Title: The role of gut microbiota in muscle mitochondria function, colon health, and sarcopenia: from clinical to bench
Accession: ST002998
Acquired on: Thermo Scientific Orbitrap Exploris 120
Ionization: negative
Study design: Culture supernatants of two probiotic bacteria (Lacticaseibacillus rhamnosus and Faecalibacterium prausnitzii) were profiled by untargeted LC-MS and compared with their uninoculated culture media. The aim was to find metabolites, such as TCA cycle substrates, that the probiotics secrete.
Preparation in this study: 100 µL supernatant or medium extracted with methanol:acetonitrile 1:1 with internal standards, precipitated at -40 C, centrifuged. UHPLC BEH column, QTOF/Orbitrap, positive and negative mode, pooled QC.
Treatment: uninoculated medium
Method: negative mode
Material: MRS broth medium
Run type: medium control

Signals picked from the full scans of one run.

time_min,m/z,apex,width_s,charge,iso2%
0.32,251.1,1.3e6,3,-,-
0.32,377.2,8.6e5,2,-,-
0.32,209.0,6.7e5,3,-,-
0.32,912.6,4.7e5,3,-,-
0.32,487.3,4.0e5,3,-,-
0.32,848.5,3.8e5,2,1,-
0.32,292.1,3.8e5,5,-,-
0.32,577.5,3.4e5,3,-,-
0.32,461.3,3.3e5,3,-,-
0.32,471.3,3.3e5,3,-,-
0.32,173.0,3.1e5,6,-,-
0.32,575.4,2.7e5,3,-,-
0.32,274.1,2.4e5,3,-,-
0.32,347.1,2.2e5,5,-,-
0.32,619.4,2.2e5,3,-,-
0.32,337.3,1.9e5,5,-,-
0.32,751.5,1.9e5,3,-,-
0.32,301.2,1.8e5,5,-,-
0.32,327.2,1.8e5,3,-,-
0.32,302.1,1.5e5,4,-,-
0.32,270.1,1.2e5,5,-,-
0.32,318.1,1.1e5,5,-,-
0.32,531.4,1.0e5,3,-,-
0.32,392.1,8.9e4,4,-,-
0.32,399.2,8.6e4,6,-,-
0.33,913.6,1.3e6,3,1,-
0.33,825.6,1.2e6,3,1,-
0.33,214.1,1.2e6,3,-,-
0.33,234.1,1.1e6,5,1,-
0.33,171.1,1.1e6,3,-,-
0.33,1085.7,1.1e6,3,1,29
0.33,174.1,8.9e5,3,-,-
0.33,957.6,8.8e5,3,-,-
0.33,936.6,8.3e5,3,1,-
0.33,1129.7,8.1e5,3,1,26
0.33,167.0,6.6e5,4,-,-
0.33,892.6,6.2e5,3,1,-
0.33,366.2,6.1e5,3,-,-
0.33,980.6,5.7e5,2,-,-
0.33,340.1,5.4e5,3,-,-
0.33,1045.7,5.3e5,4,-,-
0.33,307.2,5.2e5,4,-,-
0.33,170.1,5.2e5,3,-,-
0.33,870.6,4.8e5,2,-,-
0.33,1024.6,4.6e5,3,-,-
0.33,236.1,4.4e5,3,-,-
0.33,427.3,4.4e5,3,-,-
0.33,1173.7,4.0e5,3,-,-
0.33,386.1,3.7e5,2,-,-
0.33,1068.7,3.6e5,3,-,-
0.33,883.6,3.5e5,3,-,-
0.33,925.6,3.0e5,3,-,-
0.33,603.4,2.9e5,3,-,-
0.33,927.6,2.8e5,2,1,-
0.33,559.4,2.7e5,4,-,-
0.33,881.6,2.5e5,5,-,-
0.33,1089.7,2.3e5,3,-,-
0.33,971.6,2.3e5,3,-,-
0.33,515.4,2.2e5,4,-,-
0.33,647.4,2.0e5,3,-,-
0.33,837.5,1.9e5,5,-,-
0.33,663.4,1.7e5,3,-,-
0.33,839.6,1.7e5,5,-,-
0.33,272.1,1.3e5,3,-,-
0.33,811.5,1.3e5,4,-,-
0.33,691.4,1.2e5,5,-,-
0.35,195.9,1.6e6,3,-,-
0.35,98.0,1.2e6,6,-,-
0.35,209.9,9.2e5,2,-,-
0.35,362.1,3.4e5,3,-,-
0.35,219.0,2.0e5,4,-,-
0.35,294.1,1.6e5,5,-,-
0.35,334.1,5.6e4,5,-,-
0.36,108.0,1.7e6,5,-,-
0.36,319.1,4.1e5,5,-,-
0.36,317.1,1.5e5,6,-,-
0.37,201.1,1.7e5,6,-,-
0.37,761.4,1.3e5,3,-,-
0.37,736.4,1.0e5,3,-,-
0.38,141.0,1.1e6,5,-,-
0.38,689.4,1.0e6,4,1,-
0.38,733.4,9.3e5,4,-,-
0.38,645.3,8.9e5,4,1,-
0.38,601.3,7.5e5,4,1,-
0.38,777.4,7.2e5,4,-,-
0.38,649.4,2.8e5,3,-,-
0.38,672.3,2.7e5,3,-,-
0.38,716.4,2.7e5,3,1,-
0.38,628.3,2.0e5,3,-,-
0.38,629.3,1.6e5,3,-,-
0.38,391.2,1.4e5,3,-,-
0.38,585.3,1.3e5,3,-,-
0.38,584.3,1.1e5,3,-,-
0.39,252.0,3.7e5,3,-,-
0.39,605.3,2.5e5,3,-,-
0.39,513.3,2.0e5,3,-,-
0.39,558.3,1.2e5,5,-,-
0.40,278.1,7.0e5,5,-,-
0.40,105.0,7.8e4,3,-,-
0.41,377.2,1.2e6,3,-,-
0.41,309.3,1.1e6,3,1,-
0.41,237.0,1.1e6,3,-,-
0.41,244.1,1.0e6,3,-,-
0.41,213.0,6.8e5,5,-,-
0.41,363.3,4.8e5,7,-,-
0.42,209.0,1.2e6,3,-,-
0.42,185.0,7.5e5,2,-,-
0.42,258.0,7.4e5,4,-,-
0.42,381.1,6.3e5,3,-,-
0.42,461.3,5.5e5,3,-,-
0.42,443.3,4.3e5,3,-,-
0.42,913.6,2.8e5,2,-,-
0.42,459.3,2.7e5,2,-,-
0.42,441.3,2.2e5,3,-,-
0.42,585.5,1.7e5,3,-,-
0.42,469.3,1.4e5,5,-,-
0.42,146.0,1.3e5,11,-,-
0.42,497.3,1.1e5,5,-,-
0.43,399.3,1.5e6,3,-,-
0.43,154.0,1.4e6,3,-,-
0.43,163.0,1.2e6,3,-,-
0.43,139.0,1.2e6,3,-,-
0.43,401.3,1.0e6,2,-,-
0.43,137.0,9.9e5,5,-,-
0.43,357.2,9.5e5,3,-,-
0.43,173.1,8.0e5,3,-,-
0.43,160.0,5.3e5,3,-,-
0.43,339.2,4.1e5,3,-,-
0.43,1041.7,3.4e5,2,1,-
0.43,102.0,3.4e5,4,-,-
0.43,485.3,2.3e5,4,-,-
0.44,166.1,1.7e6,3,-,-
0.44,177.0,1.5e6,3,-,-
0.44,303.2,8.9e5,5,-,-
0.44,202.0,8.5e5,4,-,-
0.44,149.0,7.9e5,3,-,-
0.44,117.0,7.6e5,3,-,-
0.44,251.1,4.4e5,7,-,-
0.44,308.1,3.4e5,4,-,-
0.44,265.1,3.2e5,4,-,-
0.46,152.0,1.7e6,3,-,-
0.46,323.1,9.0e5,2,-,-
0.46,155.0,8.0e5,6,-,-
0.46,178.1,7.3e5,5,-,-
0.46,307.2,3.5e5,5,-,-
0.46,110.0,2.2e5,7,-,-
0.47,179.0,1.4e6,3,-,-
0.47,205.1,7.3e5,3,-,-
0.47,455.2,6.1e5,3,-,-
0.47,535.3,5.3e5,2,-,-
0.47,273.1,5.3e5,3,-,-
0.47,375.2,4.9e5,4,-,-
0.47,100.0,4.4e5,3,-,-
0.47,315.1,4.0e5,5,-,-
0.47,312.1,2.5e5,4,-,-
0.47,133.0,2.1e5,3,-,-
0.47,338.1,1.5e5,11,-,-
0.48,170.1,1.8e6,3,-,-
0.48,318.1,1.1e6,3,-,-
0.48,140.0,9.0e5,4,-,-
0.48,341.2,5.6e5,3,-,-
0.48,760.4,2.2e5,5,-,-
0.48,444.2,1.0e5,3,-,-
0.49,180.1,1.7e6,7,-,-
0.49,327.1,1.5e6,3,1,-
0.49,405.1,9.1e5,3,-,-
0.49,120.0,3.9e5,3,-,-
0.49,367.0,3.7e5,2,-,-
0.49,821.4,3.5e5,8,-,-
0.49,486.2,3.0e5,3,-,-
0.49,605.3,2.5e5,7,-,-
0.49,737.4,2.1e5,8,-,-
0.49,650.4,1.2e5,3,-,-
0.50,256.1,1.3e6,3,-,-
0.50,247.1,1.3e6,3,-,-
0.50,99.0,1.1e6,4,-,-
0.50,159.0,8.4e5,5,-,-
0.50,109.0,7.4e5,9,-,-
0.50,211.1,7.1e5,3,-,-
0.50,348.1,6.9e5,3,1,-
0.50,733.4,6.0e5,8,-,-
0.50,777.4,4.8e5,5,1,-
0.50,335.1,1.4e5,5,-,-
0.50,781.4,1.2e5,5,-,-
0.50,629.3,1.2e5,9,-,-
0.51,144.0,1.7e6,3,-,-
0.51,121.0,1.0e6,3,-,-
0.51,390.2,5.9e5,3,-,-
0.51,394.2,4.0e5,3,-,-
0.51,866.5,1.2e5,3,-,-
0.52,208.1,1.5e6,5,-,-
0.52,427.3,8.0e5,3,-,-
0.52,424.1,3.1e5,5,-,-
0.52,316.1,1.5e5,5,-,-
0.53,313.2,1.1e6,3,-,-
0.53,347.2,5.4e5,3,-,-
0.53,252.1,4.4e5,18,-,-
0.53,106.0,4.1e5,3,-,-
0.53,341.3,1.9e5,5,-,-
0.53,717.4,9.3e4,4,-,-
0.54,133.1,1.6e6,3,-,-
0.54,193.1,1.2e6,3,-,-
0.54,219.0,1.1e6,3,-,-
0.54,248.1,8.6e5,4,-,-
0.54,172.1,4.2e5,3,-,-
0.54,96.0,2.8e5,4,-,-
0.56,155.1,1.7e6,3,-,-
0.56,292.1,1.4e6,3,-,-
0.56,167.1,7.3e5,5,-,-
0.56,396.1,6.1e5,3,-,-
0.56,173.0,5.6e5,4,-,-
0.56,137.0,5.2e5,3,-,-
0.56,527.3,4.4e5,5,-,-
0.56,302.1,3.7e5,4,-,-
0.56,290.2,3.5e5,3,-,-
0.56,307.1,3.2e5,3,-,-
0.56,322.1,2.2e5,13,-,-
0.56,822.4,1.6e5,7,-,-
0.56,453.2,1.5e5,5,-,-
0.56,761.4,1.1e5,7,-,-
0.57,86.0,1.6e6,4,-,-
0.57,204.1,1.5e6,3,-,-
0.57,241.1,1.4e6,3,-,-
0.57,176.1,1.3e6,7,-,-
0.57,323.1,6.5e5,5,-,-
0.57,160.1,5.8e5,5,-,-
0.57,333.1,4.7e5,5,-,-
0.57,298.1,4.5e5,5,-,-
0.57,475.3,4.1e5,3,-,-
0.57,352.1,3.4e5,3,-,-
0.57,376.1,2.9e5,3,1,-
0.57,327.2,2.8e5,14,-,-
0.57,425.2,2.6e5,4,-,-
0.57,445.2,2.5e5,5,-,-
0.57,361.2,2.1e5,3,-,-
0.57,434.2,1.7e5,5,-,-
0.57,378.1,1.5e5,3,-,-
0.57,443.3,1.4e5,3,-,-
0.57,417.3,1.3e5,5,-,-
0.58,150.1,1.5e6,3,-,-
0.58,154.0,9.7e5,4,-,-
0.58,348.1,7.2e5,3,-,-
0.58,469.2,6.4e5,4,-,-
0.58,319.2,5.5e5,4,-,-
0.58,280.1,5.2e5,4,-,-
0.58,271.2,3.4e5,4,-,-
0.58,354.1,1.7e5,11,-,-
0.58,461.3,1.2e5,3,-,-
0.58,382.1,1.1e5,6,-,-
0.58,386.1,9.0e4,3,-,-
0.59,311.2,1.2e6,8,1,-
0.59,513.3,8.5e5,7,1,-
0.59,471.3,6.9e5,3,-,-
0.59,97.0,5.9e5,5,-,-
0.59,306.1,4.7e5,11,-,-
0.59,321.0,3.9e5,3,-,-
0.59,132.0,1.3e5,5,-,-
0.60,278.1,1.2e6,4,-,-
0.60,228.1,1.1e6,5,-,-
0.60,188.0,3.3e5,3,-,-
0.60,496.3,2.8e5,3,-,-
0.60,412.2,1.5e5,3,-,-
0.60,385.2,1.5e5,4,-,-
0.60,395.2,1.4e5,8,-,-
0.61,273.1,1.5e6,4,-,-
0.61,198.1,1.4e6,4,-,-
0.61,210.1,9.7e5,11,-,-
0.61,343.2,4.3e5,7,-,-
0.62,244.0,1.2e6,4,-,-
0.62,248.1,1.1e6,6,-,-
0.62,262.1,6.0e5,3,-,-
0.62,206.0,4.8e5,5,-,-
0.62,248.6,4.2e5,3,-,-
0.62,337.2,1.1e5,18,-,-
0.63,305.2,6.1e5,4,-,-
0.63,473.3,5.2e5,4,-,-
0.63,335.1,3.7e5,5,-,-
0.64,557.3,1.8e6,4,1,-
0.64,181.0,1.6e6,4,-,-
0.64,122.0,1.4e6,3,-,-
0.64,171.1,8.8e5,3,-,-
0.64,356.1,8.6e5,3,-,-
0.64,222.1,8.0e5,5,-,-
0.64,134.0,7.2e5,3,-,-
0.64,80.0,6.2e5,2,-,-
0.64,143.9,5.7e5,3,-,-
0.64,304.1,5.5e5,5,-,-
0.64,339.1,2.7e5,5,-,-
0.64,497.3,2.3e5,4,-,-
0.65,517.3,1.3e6,4,1,-
0.65,314.2,9.9e5,6,-,-
0.65,584.3,7.5e5,3,-,-
0.65,329.2,7.0e5,5,-,-
0.65,353.1,6.8e5,3,-,-
0.65,266.1,3.4e5,5,-,-
0.65,540.3,2.5e5,5,-,-
0.65,288.1,2.5e5,7,-,-
0.67,428.2,1.6e6,3,1,-
0.67,160.0,1.3e6,3,-,-
0.67,277.1,9.1e5,3,-,-
0.67,541.3,6.2e5,3,-,-
0.67,291.1,3.2e5,7,-,-
0.67,364.1,2.2e5,5,-,-
0.67,442.2,1.6e5,3,-,-
0.67,431.2,1.0e5,9,-,-
0.68,285.2,1.6e6,8,-,-
0.68,201.1,1.4e6,5,-,-
0.68,407.1,1.3e6,3,1,-
0.68,628.3,1.2e6,5,-,-
0.68,585.3,1.2e6,4,-,-
0.68,173.0,8.1e5,5,-,-
0.68,287.2,7.0e5,3,-,-
0.68,145.0,6.6e5,10,-,-
0.68,290.1,5.4e5,11,-,-
0.68,544.3,4.1e5,2,-,-
0.68,133.1,3.5e5,5,-,-
0.68,501.3,3.2e5,3,-,-
0.68,331.1,2.8e5,9,-,-
0.68,391.2,2.3e5,3,-,-
0.68,379.1,2.0e5,5,-,-
0.68,384.2,1.9e5,4,-,-
0.68,420.2,1.6e5,13,-,-
0.68,476.2,1.5e5,4,-,-
0.69,194.0,6.4e5,6,-,-
0.69,344.2,6.0e5,4,-,-
0.69,246.1,4.4e5,8,-,-
0.69,545.3,3.2e5,3,-,-
0.69,383.1,3.0e5,5,-,-
0.69,71.7,2.0e5,4,-,-
0.69,537.3,1.1e5,7,-,-
0.69,441.2,1.0e5,3,-,-
0.70,199.1,1.4e6,4,-,-
0.70,151.0,1.1e6,8,-,-
0.70,629.3,9.0e5,4,-,-
0.70,341.1,7.6e5,8,1,-
0.70,345.1,3.7e5,3,-,-
0.70,499.2,1.8e5,3,-,-
0.71,213.1,1.2e6,7,-,-
0.71,588.3,3.8e5,4,-,-
0.71,103.0,3.4e5,6,-,-
0.71,188.0,3.0e5,5,-,-
0.71,471.2,2.7e5,3,-,-
0.71,76.6,2.0e5,5,-,-
0.71,511.2,1.8e5,2,-,-
0.71,72.1,1.3e5,5,-,-
0.72,672.3,1.2e6,5,-,-
0.72,249.1,7.6e5,5,-,-
0.72,150.1,7.4e5,6,-,-
0.72,274.1,7.0e5,4,-,-
0.72,357.2,5.0e5,3,-,-
0.72,337.2,2.8e5,3,-,-
0.72,367.2,1.3e5,4,-,-
0.73,264.1,8.4e5,7,-,-
0.73,632.3,4.7e5,5,-,-
0.73,145.0,2.2e5,7,-,-
0.73,375.1,1.1e5,10,-,-
0.74,136.0,1.3e6,4,-,-
0.74,716.4,9.7e5,7,-,-
0.74,355.1,7.7e5,4,-,-
0.74,258.1,4.8e5,17,-,-
0.74,324.1,3.1e5,10,-,-
0.74,589.3,1.7e5,7,-,-
0.74,469.1,1.4e5,5,-,-
0.74,384.2,1.2e5,8,-,-
0.75,293.1,9.1e5,6,-,-
0.75,138.0,2.2e5,14,-,-
0.75,74.0,1.4e5,27,-,-
0.75,81.0,9.0e4,3,-,-
0.75,450.2,8.1e4,3,-,-
0.77,349.1,5.8e5,3,-,-
0.77,359.1,2.6e5,5,-,-
0.77,795.4,1.6e5,3,-,-
0.78,287.1,1.2e6,4,-,-
0.78,365.1,7.1e5,5,1,-
0.78,309.1,5.0e5,8,-,-
0.78,81.5,1.7e5,5,-,-
0.78,462.2,1.5e5,4,-,-
0.79,172.1,1.4e6,11,-,-
0.79,171.1,8.4e5,7,-,-
0.79,673.4,5.6e5,9,1,-
0.79,468.2,3.1e5,3,-,-
0.79,354.2,2.0e5,11,-,-
0.79,393.2,1.3e5,5,-,-
0.79,307.1,1.1e5,17,-,-
0.79,400.1,8.9e4,7,-,-
0.80,214.1,1.6e6,7,-,-
0.80,254.1,1.3e6,5,-,-
0.80,220.1,7.4e5,5,-,-
0.80,225.1,5.6e5,12,-,-
0.80,390.2,2.6e5,8,1,-
0.80,287.2,2.3e5,4,-,-
0.80,81.0,1.8e5,5,-,-
0.80,461.2,6.7e4,5,-,-
0.81,693.4,1.6e6,6,1,-
0.81,159.1,1.5e6,5,-,-
0.81,157.1,8.6e5,4,-,-
0.81,151.1,7.9e5,4,-,-
0.81,128.1,7.8e5,9,-,-
0.81,282.1,6.9e5,11,-,-
0.81,140.0,4.4e5,7,-,-
